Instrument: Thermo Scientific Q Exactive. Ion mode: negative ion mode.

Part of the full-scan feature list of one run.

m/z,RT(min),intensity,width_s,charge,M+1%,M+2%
389.077,1.16,2.1e5,5,-,-,-
413.291,1.16,2.1e5,6,-,-,-
669.163,1.16,1.9e5,4,-,-,-
420.331,1.16,1.9e5,6,-,-,-
415.288,1.16,1.7e5,6,-,-,-
653.301,1.16,1.7e5,5,-,-,-
479.070,1.16,1.7e5,4,-,-,-
467.244,1.16,1.6e5,5,-,-,-
581.049,1.16,1.4e5,5,-,-,-
449.043,1.16,1.4e5,5,-,-,-
445.084,1.16,1.3e5,3,-,-,-
92.022,1.16,1.2e5,5,-,-,-
656.143,1.16,1.0e5,2,-,-,-
226.007,1.16,1.0e5,8,-,-,-
437.290,1.16,1.0e5,5,-,-,-
493.085,1.16,9.0e4,4,-,-,-
417.211,1.16,8.8e4,3,-,-,-
417.596,1.17,3.5e5,7,-,-,-
417.047,1.17,3.3e5,7,-,-,-
309.174,1.17,2.8e5,4,-,-,-
672.137,1.17,2.4e5,5,-,-,-
492.362,1.17,2.1e5,4,-,-,-
319.231,1.17,2.1e5,3,-,-,-
279.163,1.17,1.9e5,6,-,-,-
236.096,1.17,1.5e5,8,-,-,-
353.200,1.17,1.2e5,3,-,-,-
337.205,1.17,1.2e5,3,-,-,-
353.216,1.17,9.5e4,4,-,-,-
433.012,1.18,3.6e5,5,-,-,-
417.051,1.18,3.0e5,7,-,-,-
298.943,1.18,1.3e5,4,-,-,-
282.995,1.18,1.1e5,5,-,-,-
91.957,1.18,8.5e4,4,-,-,-
317.072,1.18,8.1e4,3,-,-,-
205.160,1.19,2.0e5,7,-,-,-
196.011,1.19,1.3e5,6,-,-,-
656.425,1.19,1.2e5,6,-,-,-
341.196,1.19,1.2e5,5,-,-,-
352.213,1.19,1.1e5,6,-,-,-
321.174,1.20,3.3e5,5,-,-,-
